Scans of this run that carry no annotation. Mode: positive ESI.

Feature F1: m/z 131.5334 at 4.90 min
78.9992 5
79.0181 4
87.0041 7
88.0043 100
97.0096 45
111.0201 3
113.9639 7
115.9641 27

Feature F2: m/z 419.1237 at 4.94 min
255.0653 62
256.0687 57
257.0710 100

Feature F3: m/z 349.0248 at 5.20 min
130.0414 3
145.0286 5
146.0364 34
148.0518 13
176.0468 7
177.0551 14
206.9739 5
220.9901 17
250.9641 25
268.9742 23
292.9747 27
307.9980 100
310.9846 15
326.0090 8

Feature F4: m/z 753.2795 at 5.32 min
70.0656 5
226.1189 3
229.0963 3
239.0810 4
244.0961 13
257.1036 100
257.1315 4
282.0886 5
360.1207 13
377.1463 34

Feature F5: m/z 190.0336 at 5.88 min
54.0821 5
91.8899 7
113.9641 20
121.0077 100
131.9750 10
139.0182 60
149.0033 18
149.0238 13
157.0226 8
167.0142 20
172.0190 31

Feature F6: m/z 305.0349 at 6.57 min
55.9349 59
64.8905 7
91.0543 100
104.0621 9
163.9921 52
165.9714 23
177.1526 7
182.0020 18
183.9823 8
191.9872 84
206.0020 16
220.0183 74
233.9977 24
264.0082 9

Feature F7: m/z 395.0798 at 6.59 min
119.0490 7
123.0441 100
147.0437 26
165.9713 12
178.0075 32
209.1147 5
215.0338 6
231.0290 11
243.0289 89
245.0445 73
255.0285 10
257.0465 5
273.0390 24
395.0766 10

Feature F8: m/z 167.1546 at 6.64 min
84.9375 1
84.9599 20
102.9480 1
102.9702 3
102.9891 1
122.0966 1
125.9643 2
125.9866 1
139.1228 2
143.9671 1
143.9971 1
144.0331 1
165.0698 1
167.1544 100

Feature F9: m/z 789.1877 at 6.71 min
85.0285 8
127.0373 3
143.9139 3
195.0291 11
287.0553 100
299.0555 49
310.3546 3
322.2484 3
481.0802 4
495.6926 4
560.3360 4

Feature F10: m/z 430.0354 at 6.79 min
137.0235 11
190.0073 10
206.9740 6
224.9846 5
233.9974 93
234.0212 3
250.9638 100
252.0084 24
268.9742 51
286.9839 13
328.0016 9
341.9822 16
370.0132 35
388.0230 10

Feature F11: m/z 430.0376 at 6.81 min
137.0234 8
190.0077 10
206.9738 5
224.9847 7
233.9976 98
234.0214 4
250.9638 100
252.0080 19
268.9744 52
286.9856 18
328.0034 9
341.9824 16
370.0143 35
388.0243 13

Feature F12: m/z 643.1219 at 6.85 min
91.8895 3
137.0595 3
163.0392 31
195.0290 14
287.0551 100
299.0552 66
299.0880 4
463.1379 5
481.0795 10
505.1510 5

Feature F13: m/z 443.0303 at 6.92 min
194.0965 6
207.9818 6
240.9362 6
285.9930 9
295.9782 6
323.9713 18
340.9740 17
341.9824 88
355.7928 6
358.9853 32
359.9928 96
378.0035 86
402.0032 100
420.0135 81

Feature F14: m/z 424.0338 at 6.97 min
107.0493 11
194.9739 23
217.9895 45
237.9557 13
323.9716 23
340.9744 18
341.9824 80
358.9855 22
359.9918 79
378.0038 100
383.0085 23
399.6933 9
401.0213 46
406.0623 21

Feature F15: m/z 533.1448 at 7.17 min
137.0596 10
151.0389 5
203.0338 37
287.0702 8
315.0642 7
319.0968 11
325.0498 6
332.0680 9
347.0912 22
351.0860 5
360.0627 5
375.0866 100
489.1548 4
533.1444 6

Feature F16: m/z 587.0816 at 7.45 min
55.0673 7
55.0703 6
87.0229 6
137.0233 100
148.0002 7
163.0404 9
164.1108 7
231.0300 8
267.0622 6
297.0388 8
363.0538 9
460.4851 8
527.0645 10
569.0706 25

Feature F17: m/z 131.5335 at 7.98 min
78.9991 5
87.0043 4
88.0043 100
97.0096 37
111.0202 4
113.9637 3
115.9641 26
116.9723 4

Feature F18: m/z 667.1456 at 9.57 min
107.0493 100
139.0028 17
147.0443 18
217.0499 14
233.0808 9
259.0606 11
353.0310 5

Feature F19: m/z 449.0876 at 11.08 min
107.0492 100
301.0352 8
343.0034 3
343.0453 78
449.0869 24

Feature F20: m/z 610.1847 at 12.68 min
73.0472 54
91.0575 70
114.0738 6
149.0454 17
167.0555 19
221.0844 27
239.0952 49
268.9789 8
281.0521 11
285.0099 72
299.0622 46
344.9755 6
355.0703 100
418.9963 7

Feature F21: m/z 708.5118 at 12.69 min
55.0296 4
57.0704 23
327.0785 10
383.1406 30
439.2034 55
495.2663 100
551.3292 40
607.3904 38
663.4517 17

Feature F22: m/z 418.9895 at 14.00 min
90.9768 10
104.9924 100
172.9798 14
186.9955 66
254.9832 9
268.9984 12

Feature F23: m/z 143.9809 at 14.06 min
61.9283 16
70.0129 9
79.0181 22
88.0232 6
102.9544 23
120.9650 100
130.9606 4
143.9810 11

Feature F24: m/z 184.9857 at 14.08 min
61.9282 5
102.9543 18
114.9563 14
115.9641 8
116.9719 10
117.9797 19
120.9649 100
132.9669 5
139.9880 3
143.9809 50
161.9696 7

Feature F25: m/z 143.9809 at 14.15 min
56.9653 13
61.0077 4
70.0129 46
71.0109 5
79.0181 100
80.0161 8
82.0227 4
88.0232 27
91.0279 11
120.9649 10

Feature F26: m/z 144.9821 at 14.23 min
60.9582 4
62.9295 15
72.0094 14
81.0145 36
90.0197 13
100.1121 11
103.9557 25
121.9662 100
122.0193 5
144.9822 10

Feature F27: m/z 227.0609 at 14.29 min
121.0076 4
145.0075 4
163.0183 100
181.0288 40
186.0342 30

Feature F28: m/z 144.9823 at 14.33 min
62.9295 14
72.0094 12
81.0146 33
90.0197 12
100.1122 10
103.9557 26
121.9663 100
122.0193 5
144.9823 8

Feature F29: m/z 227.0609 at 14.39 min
145.0074 4
163.0182 100
181.0288 42
186.0342 30

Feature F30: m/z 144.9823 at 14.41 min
62.9294 14
72.0093 13
81.0145 40
90.0196 11
100.1121 14
103.9556 28
121.9662 100
122.0191 8
126.9722 4
144.9820 8

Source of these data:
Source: Akkermansia muciniphila
MS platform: Q Exactive
Extract: methanol-water 1:1
Time: 120 h
Setting: anaerobic
Method: reverse phase C18, positive mode, Q Exactive
Material: bacterial culture
Medium: PBS 1x enriched with chemical compounds
Project: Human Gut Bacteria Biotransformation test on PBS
